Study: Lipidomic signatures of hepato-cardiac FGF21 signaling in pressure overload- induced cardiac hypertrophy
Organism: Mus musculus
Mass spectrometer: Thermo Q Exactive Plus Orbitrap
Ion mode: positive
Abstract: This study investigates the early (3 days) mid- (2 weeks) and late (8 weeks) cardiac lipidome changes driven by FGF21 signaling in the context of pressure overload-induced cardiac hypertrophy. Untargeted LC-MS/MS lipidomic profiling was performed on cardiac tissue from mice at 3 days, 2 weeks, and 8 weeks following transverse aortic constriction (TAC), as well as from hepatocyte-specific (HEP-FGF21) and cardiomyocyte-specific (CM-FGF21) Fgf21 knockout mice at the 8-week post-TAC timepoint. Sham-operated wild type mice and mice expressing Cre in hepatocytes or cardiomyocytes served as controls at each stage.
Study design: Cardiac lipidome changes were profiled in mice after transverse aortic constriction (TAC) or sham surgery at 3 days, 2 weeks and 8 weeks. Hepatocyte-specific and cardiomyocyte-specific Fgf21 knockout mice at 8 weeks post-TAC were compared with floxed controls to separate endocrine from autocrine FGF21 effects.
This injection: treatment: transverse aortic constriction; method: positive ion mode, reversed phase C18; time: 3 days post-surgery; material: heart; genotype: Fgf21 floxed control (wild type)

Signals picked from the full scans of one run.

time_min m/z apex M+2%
4.33 412.807 2.1e5 -
4.35 1006.766 1.2e6 23
4.35 336.259 2.7e5 -
4.35 623.503 8.4e4 -
4.36 900.559 6.8e4 -
4.39 737.603 3.2e5 -
4.39 752.522 1.2e5 -
4.41 340.320 4.6e5 -
4.41 369.305 1.8e5 -
4.41 866.591 9.8e4 -
4.42 787.596 2.3e5 26
4.42 195.123 1.5e5 -
4.42 848.579 8.0e4 -
4.42 434.311 6.2e4 -
4.43 580.514 1.5e5 -
4.45 412.305 6.8e5 -
4.45 514.534 5.7e5 6
4.45 693.541 4.1e5 -
4.45 424.487 3.0e5 -
4.45 692.465 8.9e4 -
4.47 850.535 3.3e5 -
4.47 776.232 2.8e5 45
4.47 803.243 8.0e4 -
4.49 760.492 6.1e4 -
4.50 618.465 3.0e5 -
4.50 810.507 2.3e5 -
4.50 632.481 1.7e5 -
4.50 599.504 1.0e5 -
4.50 475.297 9.0e4 -
4.50 876.560 6.4e4 -
4.52 284.206 7.0e4 -
4.52 318.315 6.5e4 -
4.53 728.523 1.5e5 -
4.55 522.465 1.4e6 5
4.55 536.480 9.5e5 -
4.55 492.462 5.1e5 -
4.55 435.360 5.0e5 -
4.55 494.433 1.7e5 -
4.55 480.418 1.7e5 -
4.55 562.541 8.5e4 -
4.56 838.559 3.5e5 14
4.56 339.289 3.0e5 -
4.56 385.273 2.0e5 -
4.56 843.515 1.3e5 -
4.57 752.538 2.8e5 -
4.57 766.554 1.4e5 -
4.57 710.491 1.1e5 -
4.57 724.507 1.0e5 -
4.57 647.422 7.5e4 -
4.59 723.486 1.4e5 -
4.60 717.554 1.1e5 -
4.63 608.465 4.6e5 6
4.63 806.534 7.3e4 -
4.64 525.499 7.3e5 -
4.64 438.394 5.3e5 -
4.64 539.515 3.8e5 -
4.64 483.452 1.8e5 -
4.64 497.468 1.5e5 -
4.64 154.122 6.2e4 -
4.65 513.842 6.3e4 -
4.67 796.549 6.4e4 -
4.68 863.555 1.2e5 -
4.68 647.503 7.2e4 -
4.70 933.632 1.2e5 -
4.70 947.648 8.4e4 -
4.71 808.488 5.1e5 13
4.71 830.471 1.5e5 -
4.71 512.467 1.3e5 -
4.71 484.487 7.7e4 -
4.71 985.528 6.5e4 -
4.71 573.488 6.1e4 -
4.73 754.538 1.3e6 11
4.73 427.378 4.5e5 -
4.73 894.600 4.2e5 17
4.73 472.436 3.4e5 -
4.73 486.451 2.6e5 -
4.73 514.483 1.5e5 -
4.73 444.404 1.3e5 -
4.73 528.498 9.6e4 -
4.73 479.370 9.0e4 -
4.73 776.521 9.0e4 -
4.73 449.360 7.2e4 -
4.74 376.313 1.4e6 -
4.74 429.372 5.4e5 -
4.74 816.553 2.8e5 -
4.78 826.535 3.0e5 -
4.79 675.543 6.7e5 9
4.79 854.569 4.5e5 15
4.79 808.585 7.3e4 -
4.79 697.525 6.9e4 -
4.81 850.574 1.9e5 -
4.81 195.122 1.5e5 -
4.81 536.488 7.2e4 -
4.81 416.300 6.7e4 -
4.82 623.503 8.5e5 8
4.82 415.977 7.5e5 -
4.82 900.555 6.1e5 14
4.82 1245.918 3.1e5 31
4.82 905.514 2.6e5 -
4.82 883.532 2.3e5 15
4.82 927.496 7.8e4 -
4.82 928.590 7.1e4 -
4.83 790.537 6.5e5 14
4.83 707.556 1.9e5 -
4.86 830.569 3.5e5 17
4.86 836.591 1.4e5 44
4.87 800.519 9.9e5 10
4.87 762.543 2.2e5 -
4.87 885.497 9.6e4 -
4.87 816.494 7.8e4 -
4.88 195.122 1.5e5 -
4.88 868.507 7.1e4 -
4.88 484.435 6.7e4 -
4.89 425.361 1.4e5 -
4.89 599.503 1.2e5 -
4.89 788.542 9.6e4 -
4.89 470.420 7.5e4 -
4.94 678.506 2.4e5 -
4.94 323.492 1.2e5 -
4.96 430.652 1.3e6 -
4.96 1289.944 7.1e5 35
4.96 812.558 5.7e5 -
4.96 802.536 5.4e5 -
4.96 649.519 2.2e5 -
4.96 926.574 1.8e5 -
4.96 323.241 1.0e5 -
4.96 931.530 7.4e4 -
4.97 468.404 4.1e5 -
4.97 822.562 7.6e4 -
4.98 836.522 1.2e6 15
4.98 858.503 1.4e5 -
5.00 723.541 4.0e5 -
5.00 766.538 1.6e5 -
5.00 838.607 8.3e4 -
5.01 448.435 2.6e5 -
5.01 337.273 1.7e5 -
5.01 806.513 1.2e5 -
5.01 518.514 8.6e4 -
5.03 339.288 2.1e5 -
5.03 790.559 9.9e4 -
5.03 774.507 9.7e4 -
5.04 705.553 1.6e5 -
5.04 870.599 1.3e5 -
5.04 912.621 1.2e5 -
5.04 718.480 7.6e4 -
5.05 812.522 2.7e5 17
5.05 422.274 6.5e4 -
5.06 762.507 6.9e5 11
5.06 784.488 8.0e4 -
5.06 809.515 7.7e4 -
5.10 816.552 1.0e6 -
5.10 766.554 7.6e4 -
5.11 814.574 3.6e5 12
5.11 911.512 1.3e5 -
5.11 894.522 7.6e4 -
5.12 842.509 1.8e5 -
5.12 907.476 7.5e4 -
5.12 938.637 6.9e4 -
5.12 748.490 6.2e4 -
5.14 876.558 9.0e5 -
5.14 862.606 7.3e5 14
5.14 859.532 4.4e5 14
5.14 881.515 3.4e5 -
5.14 788.524 1.0e5 -
5.14 498.414 9.3e4 -
5.14 918.606 7.8e4 -
5.14 903.496 7.5e4 -
5.14 848.592 7.2e4 -
5.15 728.522 1.1e5 -
5.16 736.491 1.2e6 9
5.16 864.589 7.6e5 19
5.16 758.473 1.2e5 -
5.16 549.462 6.4e4 -
5.18 1107.785 1.2e5 -
5.20 554.395 4.3e5 -
5.20 623.503 1.6e5 -
5.20 872.578 1.4e5 -
5.20 812.543 1.4e5 -
5.20 776.521 1.3e5 -
5.21 1289.943 2.3e5 44
5.21 907.529 1.5e5 -
5.21 332.207 9.7e4 -
5.23 704.522 5.1e5 10
5.23 937.527 1.4e5 -
5.23 742.537 1.0e5 -
5.24 645.475 1.2e6 -
5.24 888.599 3.4e5 -
5.24 769.555 1.1e5 -
5.26 430.652 5.4e5 -
5.26 1267.832 5.1e5 -
5.26 738.507 4.7e5 -
5.26 852.529 4.5e5 -
5.26 846.595 3.3e5 -
5.26 1268.334 3.2e5 -
5.26 738.541 1.6e5 -
5.26 776.556 1.5e5 -
5.26 208.133 8.1e4 -
5.27 885.547 5.1e5 -
5.27 1275.309 3.4e5 -
5.27 768.551 3.4e5 -
